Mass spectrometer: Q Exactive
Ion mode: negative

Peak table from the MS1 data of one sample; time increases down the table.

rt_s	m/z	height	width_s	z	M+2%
749	483.973	1.3e5	15	-	-
749	369.000	1.2e5	19	1	-
749	193.024	9.9e4	20	-	-
749	251.969	8.9e4	16	-	-
750	604.072	1.0e5	13	-	-
750	504.945	6.0e4	22	-	-
750	503.945	5.2e4	16	-	-
750	142.999	4.8e5	23	-	-
751	418.064	5.3e4	14	-	-
752	251.470	7.8e4	16	-	-
752	252.468	5.4e4	19	2	-
753	385.063	9.3e4	25	-	-
753	175.017	5.4e4	28	-	-
753	353.037	5.1e4	23	-	-
753	277.057	4.8e4	20	-	-
755	367.053	1.6e5	25	-	-
755	344.979	5.1e4	22	-	-
756	337.042	1.6e5	15	1	-
756	363.038	1.5e5	19	-	-
756	175.035	6.0e4	6	-	-
756	361.062	5.8e4	23	-	-
758	176.029	6.1e5	62	1	-
758	186.041	2.8e5	25	1	-
758	333.047	2.2e5	23	1	2
758	534.083	5.4e4	14	-	-
759	360.058	4.5e5	22	-	-
759	381.049	3.7e5	18	-	-
759	287.053	1.3e5	12	-	-
759	402.057	1.2e5	14	-	-
759	552.096	1.2e5	10	1	-
759	380.053	9.6e4	17	-	-
759	117.019	6.0e5	54	-	-
759	609.169	2.7e5	10	1	7
759	631.151	1.9e5	10	1	8
759	243.063	1.1e5	12	1	-
759	402.047	1.1e5	13	1	-
759	146.046	1.0e5	19	-	-
759	185.112	7.6e4	419	-	-
759	138.985	5.7e4	48	-	-
759	496.107	5.6e4	13	1	-
759	358.043	5.5e4	21	-	-
759	287.065	5.3e4	14	-	-
761	305.076	2.3e5	12	-	-
761	130.033	1.2e5	11	-	-
761	574.080	9.3e4	12	-	-
761	197.007	6.3e4	29	-	-
762	261.073	1.1e5	12	-	-
762	306.085	9.7e4	13	-	-
762	268.992	4.9e4	17	-	-
763	326.061	4.7e5	15	-	-
763	263.041	1.0e5	17	-	-
763	348.044	8.3e4	16	-	-
763	303.036	7.5e4	16	1	-
764	390.069	5.6e5	16	1	3
764	424.039	4.8e4	15	-	-
766	319.032	2.5e5	39	-	-
766	478.096	1.7e5	11	1	-
766	388.946	1.3e5	45	-	-
766	414.080	1.2e5	14	1	-
766	354.961	9.5e4	15	-	-
766	276.983	8.9e4	15	-	-
766	327.066	5.7e4	14	-	-
767	73.030	1.5e5	25	-	-
769	112.012	7.5e4	46	-	-
770	422.088	8.8e4	12	1	-
770	339.058	6.4e4	17	-	-
770	116.983	4.6e5	52	-	-
770	233.031	2.7e5	19	-	-
770	461.058	5.9e4	16	-	-
773	130.999	8.3e4	23	-	-
778	307.065	1.2e5	14	1	-
778	304.062	2.4e5	14	-	-
778	376.053	4.7e4	23	-	-
780	330.048	1.7e5	37	1	-
780	123.902	1.2e5	121	-	-
780	344.027	9.5e4	16	-	-
781	391.053	1.5e5	23	-	-
783	78.959	5.4e4	26	-	-
784	524.984	2.7e5	19	-	-
784	337.042	1.2e5	17	1	-
784	526.977	8.3e4	20	1	-
787	546.952	1.4e5	20	-	-
787	548.946	6.1e4	19	-	-
789	543.952	4.8e4	25	-	-
790	273.037	3.2e5	14	1	-
790	521.984	1.3e5	24	-	-
790	201.052	8.0e4	14	-	-
790	381.032	5.1e4	25	-	-
795	579.029	9.9e4	14	1	13
795	386.930	6.2e4	19	-	-
795	312.037	1.2e5	16	-	-
797	141.020	6.6e4	26	-	-
798	362.046	1.3e5	14	-	-
800	145.015	4.2e5	34	-	-
801	136.965	5.6e4	11	-	-
803	258.026	2.6e5	16	1	-
804	117.019	5.1e5	104	-	-
804	91.022	1.5e5	514	-	-
804	240.871	5.1e4	31	-	-
804	101.061	4.8e4	393	-	-
806	231.015	8.9e4	30	-	-
806	245.031	5.6e4	16	-	-
809	496.989	5.1e4	28	-	-
809	166.999	8.5e4	19	-	-
809	136.965	7.3e4	20	-	-
811	347.027	4.1e5	23	1	-
811	346.043	8.6e4	17	-	-
811	145.099	4.8e4	22	-	-
815	153.113	1.6e5	22	-	-
823	331.032	6.7e4	18	-	-
824	272.042	6.8e4	17	-	-
826	145.015	6.0e5	68	-	-
826	292.978	7.2e4	15	-	-
826	370.956	6.3e4	20	-	-
826	537.979	6.0e4	26	-	-
831	319.032	2.1e5	19	1	-
834	335.026	8.4e4	32	1	-
834	317.016	3.8e5	25	1	-
834	170.994	2.7e5	28	1	-
834	154.999	2.3e5	179	-	-
834	337.042	9.4e4	17	1	-
834	226.997	6.4e4	135	-	-
835	342.045	2.5e5	14	1	4
835	240.052	9.9e4	12	1	-
835	364.027	5.6e4	12	-	-
837	159.528	5.0e4	14	-	-
839	254.016	1.1e5	166	-	-
844	555.991	1.0e5	23	-	-
846	289.021	3.7e5	16	1	3
846	195.087	2.6e5	26	1	-
846	156.078	4.8e4	21	-	-
848	131.083	3.9e5	25	-	-
848	138.094	1.6e5	23	-	-
848	369.199	9.6e4	17	-	-
848	178.060	9.3e4	25	-	-
849	379.207	8.5e4	16	-	-
849	251.016	4.9e4	29	-	-
849	182.110	4.7e4	23	-	-
851	235.079	7.7e4	26	-	-
851	205.095	1.5e5	26	-	-
851	259.010	1.3e5	18	-	-
851	237.125	8.3e4	371	-	-
851	212.021	7.2e4	111	-	-
854	127.999	9.4e4	94	-	-
855	293.176	9.6e4	368	-	-
855	380.048	6.8e4	45	-	-
868	348.030	7.3e4	20	-	-
868	369.009	5.9e4	17	-	-
872	347.027	5.4e5	21	-	-
877	128.036	3.1e5	34	-	-
882	145.015	3.2e5	9	-	-
882	85.030	1.4e5	225	-	-
888	110.025	2.1e5	6	-	-
888	537.979	8.8e4	40	-	-
891	145.015	2.9e5	14	-	-
891	272.884	2.4e5	26	-	-
893	192.912	4.7e4	31	-	-
896	254.982	6.1e5	16	1	2
896	350.862	4.8e4	26	1	22
897	99.009	4.6e5	45	-	-
902	117.020	4.3e5	53	-	-
905	299.005	9.0e4	31	1	-
907	110.025	2.2e5	9	-	-
911	166.055	2.0e5	313	-	-
911	258.921	9.7e4	286	-	-
919	128.036	2.7e5	11	-	-
922	76.970	1.6e5	12	-	-
925	110.025	2.0e5	14	-	-
927	96.970	2.3e5	186	-	-
935	145.015	2.3e5	6	-	-
938	154.948	2.7e5	216	-	-
938	128.036	2.7e5	20	-	-
938	232.925	1.8e5	101	-	-
938	173.958	9.9e4	186	1	-
938	313.932	5.2e4	12	-	-
938	132.868	4.9e4	22	-	-
942	76.970	1.7e5	47	-	-
944	406.904	7.5e4	191	-	-
947	110.025	2.1e5	16	-	-
952	135.945	1.2e5	431	-	-
953	137.941	4.9e4	340	-	-
955	145.015	2.3e5	8	-	-
956	94.993	9.9e4	109	-	-
958	110.025	2.0e5	12	-	-
963	174.955	5.2e4	230	-	-
964	117.020	3.9e5	23	-	-
964	298.914	5.7e4	207	-	-
984	94.993	9.8e4	19	-	-
986	99.009	4.2e5	53	-	-
986	128.036	3.1e5	51	-	-
986	145.015	2.2e5	6	-	-
986	110.025	2.1e5	16	1	-
989	240.871	5.3e4	146	-	-
991	145.015	1.9e5	6	-	-
1000	117.020	4.3e5	36	-	-
1000	145.015	2.2e5	9	-	-
1000	110.025	2.0e5	6	-	-
1001	99.009	4.0e5	95	-	-
1001	90.972	6.4e4	355	-	-
1003	156.944	5.6e4	234	-	-
1006	76.970	1.6e5	47	-	-
1009	110.025	1.9e5	17	-	-
1014	198.955	7.0e4	352	-	-
1015	89.025	5.0e5	143	-	-
1015	117.020	4.1e5	43	-	-
1017	128.036	2.6e5	11	-	-
1025	140.966	6.5e4	210	-	-
1026	80.965	1.3e5	429	-	-
1036	350.862	6.6e4	79	-	-
1036	314.887	6.2e4	146	-	-
1037	328.926	1.3e5	162	-	-
1037	110.025	1.9e5	12	-	-
1037	76.970	1.5e5	6	-	-
1039	172.971	7.3e4	138	-	-
1042	145.015	1.7e5	22	-	-
1043	132.868	4.7e4	23	-	-
1048	94.993	1.5e5	68	-	-
1048	250.948	1.0e5	163	-	-
1051	128.036	2.6e5	55	-	-
1051	76.970	1.5e5	19	-	-
1056	145.015	1.5e5	6	-	-
1060	76.970	1.3e5	5	-	-
1064	110.025	1.9e5	8	-	-
1067	117.020	3.8e5	16	-	-
1067	254.920	7.6e4	91	-	-
1067	180.959	7.0e4	213	-	-
1068	272.884	4.2e5	92	-	-
1068	117.929	1.7e5	67	1	-
1068	273.884	8.6e4	85	-	-
1068	118.927	5.6e4	68	-	-
1071	204.914	6.7e4	211	-	-
1078	111.009	3.3e5	39	-	-
1078	94.993	1.8e5	43	-	-
1078	192.912	9.8e4	79	-	-
1079	195.906	3.0e5	87	1	-
1079	354.880	5.0e4	67	-	-
1081	129.020	5.0e5	16	-	-
1081	122.968	1.8e5	185	-	-
1081	290.946	1.1e5	42	-	-
1081	196.904	8.7e4	87	-	-
1085	244.906	6.1e4	37	-	-
1085	114.934	8.3e4	81	-	-
1085	246.930	6.3e4	82	1	-
1085	310.878	5.6e4	16	-	-
1088	416.843	4.9e4	9	-	-
1090	117.929	2.1e5	26	-	-
1090	375.871	4.9e4	6	-	-
1092	110.025	2.0e5	25	-	-
1092	145.015	1.5e5	21	-	-
1092	83.014	9.6e4	21	-	-
1092	120.972	5.8e4	68	-	-
1093	117.019	4.4e5	109	-	-
1093	99.009	3.6e5	68	-	-
1093	114.936	5.1e4	118	-	-
1095	790.077	5.9e4	6	-	-
1096	129.019	5.2e5	19	-	-
1096	82.975	1.7e5	6	-	-
1098	200.958	8.5e4	11	-	-
1098	122.931	7.1e4	6	-	-
1098	123.003	6.4e4	4	-	-
1098	139.002	4.8e4	6	-	-
1099	140.934	7.8e4	6	-	-
1099	767.753	7.6e4	9	3	-
1099	100.989	7.3e4	7	-	-
1099	878.715	7.0e4	11	-	-
1099	294.768	6.0e4	4	-	-
1099	103.028	5.1e4	6	-	-
1101	162.967	2.0e5	6	-	-
1101	306.922	1.1e5	17	-	-
1101	232.925	7.3e4	6	-	-
1101	73.978	5.8e4	6	-	-
1101	100.959	5.7e4	7	-	-
1101	438.866	5.1e4	4	-	-
1101	336.891	4.8e4	7	-	-
1102	188.931	2.2e5	7	-	-
1102	110.025	2.0e5	12	-	-
1102	228.840	1.9e5	6	-	-
1102	354.860	7.5e4	8	-	-
1102	400.656	7.4e4	4	-	-
1102	322.889	7.2e4	9	-	-
1102	416.843	6.2e4	6	-	-
1102	697.443	5.1e4	6	-	-
1102	146.025	4.7e4	43	-	-
1103	228.923	3.5e5	6	-	-
1103	873.718	1.3e5	9	-	-
1103	360.895	5.5e4	4	-	-
1103	233.155	4.9e4	4	-	-
1105	335.062	9.1e4	7	-	-
1105	401.085	8.1e4	6	-	-
1105	229.026	2.0e5	6	-	-
1105	944.030	1.8e5	12	-	-
1105	458.828	1.4e5	16	-	-
1105	295.042	1.3e5	10	-	-
1105	85.752	9.4e4	19	-	-
1105	182.924	9.0e4	10	-	-
1105	354.893	8.9e4	9	-	-
1105	257.922	8.1e4	10	-	-
1105	400.826	6.3e4	7	-	-
1105	498.820	5.3e4	6	-	-
1106	190.955	4.9e5	31	-	-
1106	228.842	2.8e5	4	-	-
1106	162.905	2.8e5	12	-	-
1106	188.870	1.9e5	12	-	-
1106	122.931	1.9e5	12	-	-
1106	334.732	1.5e5	13	-	-
1106	860.388	1.3e5	12	-	-
1106	334.870	1.3e5	7	-	-
1106	347.865	1.3e5	20	-	-
1106	372.894	1.2e5	12	-	-
1106	100.959	9.6e4	7	-	-
1106	248.895	9.0e4	23	-	-
1106	312.940	8.8e4	6	-	-
1108	180.927	2.9e5	31	-	-
1108	87.974	9.0e4	7	-	-
1108	440.902	5.9e4	7	-	-
1109	697.444	1.0e5	10	-	-
1109	295.406	5.4e5	26	-	-
1109	706.785	2.4e5	7	-	-
1109	732.430	2.4e5	19	-	-
1109	103.413	2.0e5	12	-	-
1109	707.774	1.9e5	7	-	-
1109	76.200	1.8e5	9	-	-
1109	70.313	1.8e5	7	-	-
1109	392.856	1.7e5	25	-	-
1109	454.853	1.6e5	9	-	-
1109	138.999	1.5e5	9	-	-
1109	82.087	1.5e5	10	-	-
1109	449.862	1.4e5	19	-	-
1109	505.849	1.3e5	10	-	-
1109	506.794	1.1e5	13	-	-
1109	79.864	1.0e5	15	-	-
1109	350.930	9.5e4	6	-	-
1109	93.861	8.9e4	7	-	-
1109	284.959	6.2e4	7	-	-
1109	347.714	5.8e4	12	-	-
1110	684.113	2.0e5	9	-	-
1111	522.864	5.1e5	22	-	-
1111	256.927	4.8e5	28	-	-
1111	408.884	4.1e5	4	-	-
1111	759.767	3.8e5	13	-	-
1111	362.892	3.6e5	25	-	-
1111	739.763	3.5e5	25	-	-
1111	185.977	3.4e5	35	-	-
1111	873.719	3.4e5	9	-	-
1111	772.752	3.4e5	22	-	-
1111	838.398	3.2e5	12	-	-
1111	165.974	3.2e5	25	-	-
1111	343.898	3.1e5	25	-	-
1111	719.100	3.0e5	15	-	-
1111	246.898	2.8e5	28	-	-
1111	286.891	2.7e5	26	-	-
1111	400.891	2.5e5	26	-	-
1111	294.918	2.4e5	28	-	-
1111	567.832	2.3e5	20	-	-
1111	813.739	2.3e5	13	-	-
1111	315.403	2.1e5	20	-	-
1111	673.800	2.1e5	13	-	-
1111	601.807	2.0e5	6	-	-
1111	85.752	1.4e5	17	-	-
1111	143.108	1.3e5	7	-	-
1111	667.286	1.2e5	12	-	-
1111	386.881	1.1e5	4	-	-
1111	687.284	1.1e5	3	-	-
1111	364.881	1.1e5	4	-	-
1111	83.726	1.1e5	31	-	-
1111	225.969	1.0e5	6	-	-
1111	527.831	9.7e4	20	-	-
1111	509.842	9.2e4	12	-	-
1111	655.792	8.7e4	16	-	-
1111	383.890	7.9e4	19	-	-
1111	498.820	7.7e4	12	-	-
1111	347.719	6.4e4	7	3	-
1111	699.777	6.3e4	7	-	-
1111	378.912	5.5e4	7	-	-
1112	296.920	3.6e5	26	-	-
1112	352.863	2.3e5	23	-	-
1112	367.907	6.9e4	9	-	-
1112	277.925	6.4e5	25	-	-
1112	792.247	5.8e5	22	2	-
1112	124.972	3.9e5	29	-	-
1112	683.779	3.8e5	10	-	-
1112	944.029	3.1e5	10	-	-
1112	825.398	2.6e5	10	-	-
1112	388.888	2.6e5	15	-	-
1112	402.885	2.3e5	26	-	-
1112	931.196	2.2e5	22	-	-
1112	335.059	1.7e5	23	-	-
1112	600.818	1.6e5	19	-	-
1112	779.765	1.6e5	17	-	-
1112	91.638	1.6e5	22	-	-
1112	129.031	1.4e5	12	-	-
1112	400.904	1.3e5	12	-	-
1112	402.373	1.3e5	23	-	-
1112	634.301	1.0e5	7	-	-
1112	506.872	9.8e4	26	-	-
1112	441.107	8.5e4	26	-	-
1112	574.822	8.1e4	16	-	-
1113	387.879	7.1e4	13	-	-
1114	838.065	6.4e5	23	-	-
1114	399.885	5.8e5	22	-	-
